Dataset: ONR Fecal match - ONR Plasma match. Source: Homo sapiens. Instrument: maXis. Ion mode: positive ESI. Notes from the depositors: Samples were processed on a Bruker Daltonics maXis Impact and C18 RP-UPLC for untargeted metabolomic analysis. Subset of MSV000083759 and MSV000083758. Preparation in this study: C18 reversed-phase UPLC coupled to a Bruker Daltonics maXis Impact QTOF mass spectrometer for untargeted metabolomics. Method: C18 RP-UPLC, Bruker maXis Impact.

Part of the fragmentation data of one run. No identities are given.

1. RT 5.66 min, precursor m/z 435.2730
(249.1453,3)
(333.2055,1)
(389.2361,2)
(417.2627,2)
(418.2672,1)
(432.2475,1)
(433.2253,10)
(433.2565,23)
(435.2737,100)

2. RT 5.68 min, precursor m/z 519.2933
(123.0796,3)
(125.0965,2)
(143.1055,3)
(153.0913,4)
(189.0911,3)
(227.1262,4)
(319.1492,2)
(333.1692,4)
(335.1843,3)
(363.2176,5)
(379.2169,2)
(403.2132,3)
(501.2818,3)
(516.2654,4)
(516.3050,5)
(517.2793,53)
(517.3137,49)
(519.2943,100)

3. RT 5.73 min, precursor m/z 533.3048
(125.0961,9)
(171.1016,9)
(184.0734,7)
(191.1045,7)
(227.1294,14)
(245.1404,7)
(307.1534,8)
(309.1695,9)
(319.1564,7)
(334.1793,7)
(335.1844,7)
(369.2324,7)
(377.1962,10)
(393.2283,8)
(419.2426,25)
(517.3078,7)
(531.2945,55)
(533.3074,100)

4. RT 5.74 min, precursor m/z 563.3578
(125.0959,5)
(227.1281,4)
(249.1471,3)
(251.1271,8)
(421.2533,4)
(445.2567,3)
(447.2726,6)
(449.2880,3)
(505.3217,5)
(560.3267,6)
(561.3415,79)
(563.3586,100)

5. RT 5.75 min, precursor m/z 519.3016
(125.0967,4)
(153.0906,3)
(157.0879,4)
(179.1105,3)
(189.1130,5)
(227.1309,7)
(245.1369,4)
(249.1458,3)
(317.1703,3)
(333.1699,6)
(363.2162,12)
(461.2543,4)
(501.3167,5)
(516.2687,4)
(516.3081,4)
(517.2826,58)
(517.3090,58)
(519.2991,100)

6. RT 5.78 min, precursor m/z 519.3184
(123.0795,8)
(125.0961,15)
(161.0951,8)
(171.1022,6)
(227.1272,12)
(293.1366,7)
(293.2122,6)
(333.1686,9)
(335.1864,7)
(363.2161,7)
(377.1922,7)
(379.1995,6)
(501.2792,6)
(501.3139,7)
(516.2640,11)
(516.2971,9)
(517.2814,95)
(517.3094,100)

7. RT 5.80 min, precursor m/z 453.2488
(123.0799,5)
(125.0975,14)
(135.1162,6)
(163.1122,8)
(171.1029,6)
(181.1228,5)
(209.1159,27)
(211.0943,7)
(227.1289,9)
(245.1376,7)
(265.1416,15)
(267.1208,9)
(335.1841,6)
(433.2579,7)
(450.2552,14)
(450.2939,6)
(451.2700,93)
(453.2475,100)

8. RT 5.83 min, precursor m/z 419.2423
(97.1027,1)
(109.0661,1)
(109.1006,1)
(121.1003,1)
(125.0966,1)
(143.1084,1)
(171.1015,1)
(191.1099,1)
(195.0982,1)
(227.1301,1)
(245.0737,1)
(265.1400,1)
(319.1499,1)
(349.2005,1)
(361.2339,1)
(417.2268,7)
(417.2618,6)
(419.2426,100)

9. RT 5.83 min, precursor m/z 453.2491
(123.0428,6)
(125.0962,5)
(163.1129,5)
(165.0910,4)
(179.1088,4)
(191.1075,6)
(209.1167,12)
(227.1293,6)
(265.1426,6)
(267.1230,5)
(333.2005,5)
(335.1850,7)
(351.2136,4)
(414.3064,4)
(433.2545,8)
(450.2560,12)
(451.2672,100)
(453.2492,60)

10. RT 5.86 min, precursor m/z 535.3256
(104.1076,15)
(125.0975,5)
(184.0750,57)
(193.1222,6)
(249.1460,10)
(309.1690,6)
(319.1528,6)
(335.1842,13)
(377.1944,12)
(393.2279,16)
(417.2298,5)
(419.2419,22)
(420.2443,6)
(477.2874,11)
(518.3272,7)
(532.2932,7)
(533.3077,89)
(535.3246,100)

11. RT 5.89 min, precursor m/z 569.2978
(125.0962,5)
(171.1023,7)
(189.1118,4)
(197.0797,4)
(211.0952,4)
(227.1300,7)
(245.1409,4)
(251.1260,3)
(381.1917,14)
(382.1940,3)
(395.2083,8)
(409.1853,6)
(409.2202,6)
(423.2043,3)
(566.3016,4)
(566.3767,27)
(567.3192,18)
(569.2966,100)

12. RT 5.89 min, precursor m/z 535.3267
(125.0970,6)
(184.0743,29)
(227.1313,5)
(249.1479,10)
(265.1423,5)
(279.1598,5)
(309.1670,8)
(319.1557,7)
(335.1848,13)
(377.1953,9)
(393.2293,16)
(417.2260,5)
(419.2441,14)
(475.2676,6)
(477.2828,7)
(532.2987,6)
(533.3120,82)
(535.3252,100)

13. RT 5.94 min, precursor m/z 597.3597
(125.0964,4)
(153.0928,3)
(171.1030,3)
(189.1125,3)
(211.0933,4)
(227.1293,6)
(245.1403,6)
(267.1206,6)
(353.2312,17)
(354.2358,3)
(379.2080,4)
(409.2601,13)
(410.2597,4)
(455.2258,5)
(479.2614,3)
(594.3350,8)
(595.3451,45)
(597.3616,100)

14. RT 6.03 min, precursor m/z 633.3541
(125.0963,31)
(133.1017,18)
(151.0738,18)
(151.1138,20)
(153.0927,22)
(171.1021,35)
(195.1024,17)
(213.1134,40)
(227.1287,100)
(245.1387,35)
(253.1465,20)
(401.2217,16)
(409.2238,19)
(427.2363,26)
(630.3544,22)
(631.3075,37)
(631.3534,68)
(633.3613,88)

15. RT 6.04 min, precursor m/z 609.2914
(123.0821,2)
(125.0973,3)
(171.1043,3)
(197.0800,2)
(209.0797,13)
(210.0840,2)
(211.0954,3)
(213.1136,2)
(227.1293,6)
(421.1859,10)
(422.1916,2)
(423.2007,15)
(424.2017,3)
(435.2027,9)
(436.2025,3)
(606.3835,2)
(607.3168,11)
(609.2916,100)

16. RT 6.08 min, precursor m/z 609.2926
(125.0963,7)
(165.0917,3)
(191.1073,3)
(209.0788,14)
(211.0956,5)
(227.1293,9)
(245.1381,5)
(351.2163,3)
(367.2153,3)
(421.1875,14)
(423.2017,12)
(427.2289,4)
(435.2081,9)
(437.2179,6)
(606.3031,11)
(606.3866,5)
(607.3094,30)
(609.2929,100)

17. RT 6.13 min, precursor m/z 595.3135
(123.0825,2)
(125.0967,2)
(153.0914,2)
(171.1023,2)
(183.0987,2)
(209.0792,17)
(210.0827,2)
(227.1293,7)
(351.1806,3)
(353.1918,2)
(407.2057,12)
(408.2115,4)
(409.2238,12)
(410.2279,4)
(435.2011,9)
(592.3233,5)
(593.3304,33)
(595.3126,100)

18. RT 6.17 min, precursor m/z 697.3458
(125.0961,3)
(165.0913,2)
(184.0761,3)
(211.0942,4)
(213.1118,2)
(227.1281,6)
(283.1160,6)
(379.2088,2)
(437.2177,12)
(438.2266,3)
(509.2397,14)
(510.2387,4)
(623.3195,2)
(635.2612,2)
(694.3856,6)
(695.3585,21)
(695.4108,15)
(697.3450,100)

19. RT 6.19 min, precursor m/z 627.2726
(125.0962,6)
(213.1127,22)
(227.0593,9)
(227.1283,49)
(231.0550,7)
(245.0713,13)
(263.0829,13)
(383.1382,6)
(401.1506,9)
(439.1670,59)
(440.1698,14)
(453.1837,31)
(454.1849,7)
(457.1762,37)
(471.1926,12)
(624.0380,17)
(625.3467,22)
(627.2728,100)

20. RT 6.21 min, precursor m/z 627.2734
(125.0975,12)
(171.1035,15)
(213.1138,22)
(227.0615,12)
(227.1298,69)
(245.0678,15)
(263.0816,18)
(439.1661,65)
(439.2326,16)
(440.1696,12)
(453.1820,33)
(457.1771,38)
(458.1809,11)
(471.1932,15)
(624.0382,39)
(624.3102,83)
(625.3207,71)
(627.2734,100)

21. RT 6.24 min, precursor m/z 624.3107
(435.2017,5)
(477.9923,4)
(540.0088,11)
(622.0323,100)
(624.3105,9)

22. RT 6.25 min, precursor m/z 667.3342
(171.1022,3)
(211.0954,3)
(227.1288,8)
(245.1392,2)
(249.1118,2)
(251.1254,2)
(267.1194,6)
(355.2118,4)
(423.2021,7)
(437.2138,4)
(479.2309,10)
(480.2267,3)
(493.2399,6)
(664.3378,5)
(664.3804,3)
(664.4235,4)
(665.3488,21)
(667.3330,100)

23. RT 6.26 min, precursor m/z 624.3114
(477.9916,4)
(540.0086,11)
(622.0321,100)
(624.3108,7)

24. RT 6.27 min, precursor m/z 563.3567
(125.0976,5)
(157.0862,4)
(171.1020,6)
(189.1133,4)
(227.1297,7)
(245.1386,6)
(335.1840,4)
(379.2122,4)
(421.2578,4)
(447.2726,6)
(503.2995,3)
(505.3145,6)
(560.3269,8)
(561.3408,83)
(563.3577,100)

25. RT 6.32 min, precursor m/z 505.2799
(317.1739,100)
(318.1798,12)
(333.2104,5)
(349.1976,4)
(502.2923,5)
(502.3245,5)
(503.3004,84)
(505.2813,69)

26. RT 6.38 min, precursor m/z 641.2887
(125.0969,4)
(171.1023,5)
(227.0603,12)
(227.1294,76)
(228.1329,11)
(245.0712,16)
(263.0811,18)
(283.0894,5)
(301.0979,11)
(397.1538,6)
(415.1675,10)
(453.1825,96)
(454.1864,21)
(455.1900,5)
(471.1929,34)
(472.1972,9)
(639.3390,19)
(641.2882,100)

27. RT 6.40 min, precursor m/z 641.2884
(125.0965,12)
(171.1025,12)
(227.0635,10)
(227.1291,100)
(228.1314,10)
(245.0722,17)
(263.0831,14)
(301.0947,10)
(397.1561,10)
(415.1670,10)
(453.1826,88)
(453.2508,7)
(454.1849,22)
(471.1940,36)
(472.1944,8)
(638.3387,11)
(639.3439,37)
(641.2894,91)

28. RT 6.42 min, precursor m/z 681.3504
(125.0949,1)
(171.1027,1)
(211.0948,1)
(227.1281,3)
(267.1211,7)
(283.1566,1)
(305.1382,1)
(335.2213,1)
(409.2251,1)
(437.2172,8)
(438.2213,2)
(493.2448,15)
(494.2477,5)
(495.2544,1)
(678.3466,2)
(679.3644,7)
(679.4540,5)
(681.3488,100)

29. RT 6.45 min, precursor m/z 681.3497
(140.0734,2)
(171.1033,3)
(184.0746,4)
(211.0968,4)
(227.1313,8)
(267.1214,7)
(335.2197,3)
(397.2207,3)
(437.2137,8)
(455.2272,3)
(493.2435,18)
(494.2415,4)
(495.2222,4)
(678.3569,6)
(678.4069,5)
(679.3792,19)
(679.4647,33)
(681.3495,100)

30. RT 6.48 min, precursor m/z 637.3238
(125.0955,2)
(153.0916,2)
(209.0799,3)
(211.0954,6)
(223.0949,3)
(227.1304,4)
(239.1301,2)
(335.1869,2)
(393.2262,2)
(397.2166,2)
(419.2408,2)
(437.2177,8)
(449.2179,14)
(450.2207,5)
(451.2359,3)
(634.3757,7)
(635.3754,18)
(637.3225,100)

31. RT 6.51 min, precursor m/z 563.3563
(125.0983,7)
(157.0872,5)
(171.1037,4)
(213.1155,4)
(227.1309,6)
(245.1448,4)
(345.2072,4)
(363.2174,5)
(403.2461,4)
(419.2403,6)
(421.2571,6)
(445.2563,6)
(447.2721,15)
(505.3146,10)
(560.3349,9)
(561.3415,88)
(563.3568,100)

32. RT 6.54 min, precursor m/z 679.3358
(184.0732,4)
(211.0954,8)
(227.1295,8)
(245.1406,4)
(249.1483,3)
(335.2223,4)
(337.1104,8)
(363.2148,4)
(365.1907,3)
(365.2300,9)
(366.1949,3)
(437.2160,8)
(438.2210,5)
(491.2286,18)
(676.3691,5)
(677.3491,19)
(677.3943,14)
(679.3340,100)

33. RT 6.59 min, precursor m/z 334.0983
(105.0341,49)
(106.0375,4)
(149.0605,100)
(150.0642,10)
(160.9920,11)
(179.0025,10)
(197.0132,10)
(215.0242,7)

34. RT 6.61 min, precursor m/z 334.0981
(105.0340,52)
(149.0604,100)
(150.0635,10)
(160.9917,9)
(179.0026,8)
(197.0136,9)
(215.0238,6)

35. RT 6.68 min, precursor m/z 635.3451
(163.1141,2)
(171.1022,3)
(227.1287,8)
(249.1107,19)
(250.1163,2)
(279.1594,2)
(331.1882,2)
(337.1072,4)
(393.2300,3)
(409.2217,8)
(410.2235,3)
(447.2387,13)
(448.2421,3)
(475.2354,8)
(476.2385,3)
(632.3536,4)
(633.3654,31)
(635.3447,100)

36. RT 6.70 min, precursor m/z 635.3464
(125.0977,5)
(163.1129,3)
(171.1039,4)
(191.1042,4)
(227.1287,11)
(245.1411,4)
(249.1123,25)
(335.1867,4)
(337.1054,10)
(409.2206,8)
(447.2410,12)
(448.2452,8)
(475.2344,10)
(476.2384,4)
(632.3489,7)
(632.4257,4)
(633.3635,50)
(635.3453,100)

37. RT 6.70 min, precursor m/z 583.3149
(125.0962,7)
(171.1027,13)
(189.1129,7)
(227.1302,17)
(245.1402,6)
(267.1256,9)
(337.2023,7)
(409.2227,8)
(423.2374,48)
(424.2391,10)
(439.2319,43)
(440.2366,10)
(455.2284,42)
(456.2324,13)
(467.2269,19)
(580.3585,20)
(581.3342,100)
(583.3138,81)

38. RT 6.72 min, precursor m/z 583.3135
(125.0961,9)
(153.0916,5)
(171.1035,7)
(189.1125,5)
(211.0969,5)
(227.1297,14)
(245.1386,4)
(423.2385,18)
(424.2411,4)
(439.2333,30)
(440.2369,6)
(455.2302,14)
(456.2321,6)
(467.2283,7)
(580.3535,13)
(581.3333,100)
(583.3145,38)

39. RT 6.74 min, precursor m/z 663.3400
(125.0969,2)
(163.1139,1)
(171.1030,1)
(209.1186,1)
(211.0954,4)
(227.1284,5)
(245.1386,1)
(249.1112,18)
(250.1170,3)
(437.2176,10)
(438.2215,2)
(453.2497,1)
(475.2328,19)
(476.2368,4)
(477.2407,1)
(660.3813,1)
(661.3918,4)
(663.3397,100)

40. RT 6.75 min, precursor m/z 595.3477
(109.1020,4)
(125.0962,5)
(209.1167,6)
(227.1289,9)
(275.1269,8)
(353.1987,4)
(407.2443,10)
(409.2185,5)
(425.2196,6)
(435.2375,9)
(437.2499,6)
(455.2265,7)
(471.1925,9)
(481.2447,8)
(592.3219,7)
(592.3525,7)
(593.3328,51)
(595.3479,100)

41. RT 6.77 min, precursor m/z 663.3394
(97.1024,1)
(125.0984,2)
(163.1118,2)
(171.1027,2)
(189.1148,2)
(211.0956,4)
(227.1304,8)
(245.1402,1)
(249.1125,18)
(250.1155,4)
(337.1069,1)
(437.2171,11)
(438.2201,3)
(475.2325,19)
(476.2361,6)
(660.3796,2)
(661.3767,5)
(663.3394,100)

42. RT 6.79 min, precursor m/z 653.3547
(125.0961,5)
(133.1041,3)
(171.1039,3)
(211.0950,7)
(227.1281,11)
(249.1535,3)
(335.2190,3)
(337.1071,5)
(339.2517,4)
(437.2159,9)
(451.2291,3)
(465.2475,14)
(466.2553,6)
(611.2490,5)
(650.3649,8)
(651.3408,33)
(651.4257,30)
(653.3560,100)

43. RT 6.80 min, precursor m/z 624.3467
(540.0096,11)
(622.0329,100)
(624.3479,4)

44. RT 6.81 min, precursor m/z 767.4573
(125.0967,5)
(137.0953,2)
(211.0928,4)
(213.1103,3)
(219.0965,2)
(227.1299,8)
(281.1391,3)
(331.1826,2)
(334.2182,2)
(423.2028,3)
(435.2340,3)
(437.2168,7)
(521.2852,3)
(579.3542,10)
(580.3564,3)
(764.4354,9)
(765.4390,29)
(767.4580,100)

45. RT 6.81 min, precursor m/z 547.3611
(125.0975,4)
(171.1031,6)
(191.1087,3)
(213.1127,3)
(227.1287,4)
(245.1352,3)
(359.2245,3)
(429.2646,4)
(431.2774,4)
(489.3178,3)
(544.3350,4)
(545.3477,60)
(547.3624,100)

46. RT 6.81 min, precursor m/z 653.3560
(121.0663,6)
(135.1187,6)
(171.1038,6)
(191.1068,7)
(227.1293,10)
(249.1485,6)
(293.2125,5)
(337.1122,6)
(453.2408,8)
(465.2482,21)
(467.2608,6)
(607.3371,5)
(611.2554,7)
(650.3606,23)
(650.4133,16)
(651.3442,48)
(651.3969,43)
(653.3553,100)

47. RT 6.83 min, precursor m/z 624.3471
(477.9931,4)
(540.0092,11)
(622.0327,100)

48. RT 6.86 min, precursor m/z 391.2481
(105.0722,10)
(121.1000,5)
(135.0808,7)
(149.0604,6)
(159.0822,5)
(159.1200,7)
(165.0885,5)
(167.0216,5)
(167.0717,7)
(199.0699,5)
(209.0502,10)
(227.0607,5)
(249.1524,5)
(263.0836,5)
(283.0928,5)
(369.1401,8)
(389.2321,44)
(391.2469,100)

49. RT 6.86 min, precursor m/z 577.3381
(125.0959,16)
(171.1020,13)
(193.1200,9)
(227.1298,15)
(245.1404,12)
(275.1262,12)
(277.1809,8)
(361.2018,10)
(363.2172,11)
(371.2450,10)
(417.2255,8)
(419.2439,8)
(435.2412,7)
(517.2819,8)
(574.3491,11)
(575.3190,63)
(575.3567,59)
(577.3375,100)

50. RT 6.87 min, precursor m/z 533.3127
(95.0862,5)
(97.1009,4)
(109.1006,6)
(125.0960,10)
(171.1028,7)
(193.1248,4)
(213.1154,6)
(227.1280,8)
(245.1431,9)
(246.1452,5)
(317.1766,30)
(349.2007,5)
(417.2544,7)
(419.2414,13)
(530.3536,13)
(531.2990,45)
(531.3658,100)
(533.3135,70)

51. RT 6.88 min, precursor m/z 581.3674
(125.0976,4)
(151.1126,4)
(207.1037,4)
(227.1296,4)
(277.1801,4)
(337.1991,4)
(337.2347,4)
(393.2257,6)
(393.2658,9)
(411.2373,4)
(421.2616,4)
(427.2399,5)
(463.2725,4)
(521.3120,4)
(537.3441,4)
(578.3405,13)
(579.3503,64)
(581.3691,100)

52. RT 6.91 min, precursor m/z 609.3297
(119.0870,6)
(125.0957,9)
(139.0748,7)
(211.0956,6)
(227.1301,9)
(267.1223,7)
(365.1980,12)
(421.2192,8)
(439.2363,8)
(449.2560,6)
(455.2277,39)
(456.2298,11)
(493.2459,18)
(563.3242,8)
(606.3319,17)
(606.3700,15)
(607.3469,59)
(609.3292,100)

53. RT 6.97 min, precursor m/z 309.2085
(123.0452,12)
(165.0923,11)
(179.1085,8)
(193.1239,100)
(194.1248,9)

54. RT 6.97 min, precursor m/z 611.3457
(109.1015,6)
(123.0811,5)
(125.0952,7)
(171.1040,10)
(227.1302,16)
(267.1218,5)
(423.2410,7)
(437.2152,5)
(439.2302,17)
(440.2352,9)
(455.2294,26)
(456.2338,5)
(511.2576,8)
(567.3338,11)
(608.3248,14)
(608.3792,14)
(609.3323,100)
(611.3438,77)

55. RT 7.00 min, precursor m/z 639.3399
(125.0974,7)
(171.1039,3)
(189.1128,4)
(209.1166,4)
(211.0948,8)
(225.1122,6)
(227.1284,7)
(331.1878,9)
(393.2245,4)
(435.2379,6)
(437.2150,14)
(449.2538,10)
(451.2357,21)
(452.2362,7)
(453.2454,5)
(636.3853,9)
(637.3598,72)
(639.3412,100)

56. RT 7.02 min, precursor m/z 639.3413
(209.1179,3)
(211.0944,9)
(227.1280,7)
(239.1267,5)
(331.1941,4)
(423.2050,9)
(429.2505,3)
(437.2183,10)
(449.2549,10)
(450.2611,3)
(451.2313,13)
(452.2381,5)
(453.2447,3)
(465.2516,6)
(466.2553,3)
(636.3669,6)
(637.3615,70)
(639.3404,100)

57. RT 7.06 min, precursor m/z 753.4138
(107.0858,3)
(125.0975,3)
(163.1144,3)
(211.0973,4)
(227.1286,10)
(305.1821,3)
(339.1842,3)
(353.1939,5)
(423.2025,6)
(437.2213,3)
(565.3065,9)
(566.3066,3)
(579.3192,5)
(735.4478,3)
(749.4554,3)
(750.4337,9)
(751.4301,32)
(753.4119,100)

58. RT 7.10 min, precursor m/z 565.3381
(125.0973,4)
(151.0738,3)
(227.1271,4)
(245.1385,5)
(377.2331,4)
(407.2495,3)
(421.2612,5)
(447.2740,9)
(505.3053,4)
(562.3463,17)
(563.3574,76)
(565.3378,100)

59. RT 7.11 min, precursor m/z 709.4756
(125.0958,5)
(155.1066,2)
(161.0950,2)
(171.1005,4)
(213.1146,2)
(227.1283,6)
(289.1869,2)
(291.1975,2)
(293.1776,2)
(397.2236,2)
(415.2363,2)
(439.2339,2)
(521.2793,2)
(551.3026,2)
(693.4030,3)
(706.4330,8)
(707.3970,23)
(709.4753,100)

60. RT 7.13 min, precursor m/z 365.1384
(109.1025,3)
(123.0775,3)
(137.0979,3)
(147.1180,4)
(151.0736,4)
(207.1392,3)
(211.0687,3)
(227.0560,3)
(263.0804,3)
(363.2198,7)
(363.2534,12)
(365.1390,100)

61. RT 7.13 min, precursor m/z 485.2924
(98.9845,6)
(155.0110,9)
(313.2763,100)
(314.2780,26)
(483.2762,5)
(483.3238,4)
(485.2882,9)

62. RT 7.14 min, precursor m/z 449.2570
(95.0849,8)
(201.1501,14)
(249.1115,54)
(277.1459,10)
(291.1582,10)
(305.1366,16)
(307.1900,10)
(331.1885,12)
(333.2049,15)
(335.1941,8)
(335.2223,13)
(383.1582,10)
(401.1689,13)
(419.1806,14)
(446.2711,9)
(446.3167,36)
(447.2736,80)
(449.2549,100)

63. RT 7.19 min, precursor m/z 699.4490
(123.0792,2)
(163.0770,2)
(171.1024,3)
(189.1178,4)
(223.1309,2)
(227.1307,5)
(245.1409,2)
(261.1852,2)
(343.2191,2)
(361.2402,2)
(365.1411,4)
(371.1643,3)
(511.3457,2)
(681.4286,2)
(696.3921,5)
(696.4443,3)
(697.4067,16)
(699.4492,100)

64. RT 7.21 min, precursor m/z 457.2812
(93.0707,1)
(95.0869,1)
(97.0646,1)
(97.1019,1)
(109.1012,3)
(123.0780,1)
(133.1023,1)
(135.1158,1)
(136.9213,1)
(153.0950,1)
(154.9344,1)
(161.0963,1)
(193.1210,1)
(333.1480,1)
(369.1629,2)
(455.2795,2)
(455.3331,2)
(457.2802,100)

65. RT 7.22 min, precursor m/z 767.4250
(167.1046,3)
(189.1128,3)
(193.1251,3)
(227.1271,6)
(351.2105,2)
(353.1953,7)
(393.2648,2)
(397.2233,2)
(409.2574,2)
(437.2143,7)
(439.2341,2)
(565.3367,3)
(577.3445,2)
(579.3197,10)
(580.3229,4)
(764.4308,8)
(765.4282,37)
(767.4276,100)

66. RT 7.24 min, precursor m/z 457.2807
(83.0870,2)
(109.1005,3)
(121.1022,3)
(123.0814,3)
(123.1181,2)
(135.0838,2)
(139.1133,2)
(147.1206,2)
(154.9367,2)
(173.0970,2)
(193.1210,2)
(333.1442,2)
(369.1673,2)
(454.1958,2)
(454.3206,2)
(455.2465,4)
(455.2975,3)
(457.2796,100)

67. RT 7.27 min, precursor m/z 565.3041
(125.0962,5)
(149.0616,9)
(171.1011,4)
(209.0799,5)
(211.0945,8)
(227.1276,6)
(346.2086,4)
(347.2220,5)
(357.2274,7)
(369.2296,4)
(377.1957,9)
(379.2114,18)
(380.2129,6)
(391.2136,6)
(447.2668,4)
(562.3511,19)
(563.3560,64)
(565.3036,100)

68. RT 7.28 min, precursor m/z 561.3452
(125.0978,15)
(171.1015,12)
(189.1096,6)
(227.1294,22)
(245.1414,15)
(275.1253,8)
(335.1888,8)
(345.2041,24)
(347.2191,9)
(377.1956,9)
(379.2105,6)
(391.2083,8)
(419.2404,10)
(445.2591,8)
(463.2679,6)
(525.3856,7)
(559.3258,55)
(561.3439,100)

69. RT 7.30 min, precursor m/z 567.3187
(125.0978,5)
(171.1011,4)
(189.1140,6)
(209.0810,4)
(211.0950,7)
(227.1306,5)
(357.2292,8)
(358.2337,3)
(377.1947,3)
(379.2133,27)
(380.2185,4)
(391.2091,7)
(437.2189,9)
(564.3596,12)
(565.3053,79)
(565.3711,18)
(567.3184,100)

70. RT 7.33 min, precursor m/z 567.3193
(125.0959,4)
(189.1144,3)
(197.0804,3)
(211.0952,7)
(213.1122,3)
(227.1292,6)
(357.2318,7)
(371.2475,3)
(379.2127,18)
(380.2155,4)
(391.2102,3)
(393.2277,14)
(423.2038,6)
(437.2186,3)
(564.3500,8)
(565.3044,37)
(565.3712,17)
(567.3193,100)

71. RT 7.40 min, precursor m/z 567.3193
(89.0597,3)
(133.0864,7)
(177.1134,3)
(197.0798,7)
(211.0957,6)
(371.2530,4)
(379.2115,14)
(380.2138,4)
(393.2270,16)
(394.2329,4)
(407.2059,3)
(423.2041,12)
(563.9885,4)
(564.3261,11)
(564.6632,4)
(564.9953,3)
(565.3690,16)
(567.3188,100)

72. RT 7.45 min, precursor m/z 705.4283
(89.0602,2)
(121.0652,1)
(133.0875,3)
(144.0777,1)
(165.0917,1)
(166.0918,1)
(177.1129,1)
(227.1317,1)
(247.2098,1)
(291.2350,1)
(365.1423,1)
(407.2101,1)
(451.2333,1)
(495.2625,1)
(702.4229,1)
(702.9260,1)
(703.4391,2)
(705.4274,100)

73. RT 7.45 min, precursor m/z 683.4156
(89.0608,2)
(121.0659,1)
(133.0867,3)
(144.0781,1)
(147.0820,1)
(165.0931,1)
(177.1143,1)
(227.1292,1)
(247.2076,2)
(291.2362,1)
(407.2079,1)
(679.4741,1)
(680.4104,2)
(680.4673,7)
(680.9092,1)
(681.4140,2)
(681.4622,2)
(683.4137,100)

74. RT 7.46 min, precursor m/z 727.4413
(89.0609,2)
(133.0869,3)
(144.0775,1)
(165.0918,1)
(177.1143,2)
(227.1293,3)
(247.2079,1)
(291.2342,1)
(451.2336,1)
(495.2611,1)
(661.9125,1)
(723.4880,1)
(724.4364,2)
(724.4965,5)
(724.9371,1)
(725.4279,3)
(725.4887,3)
(727.4404,100)
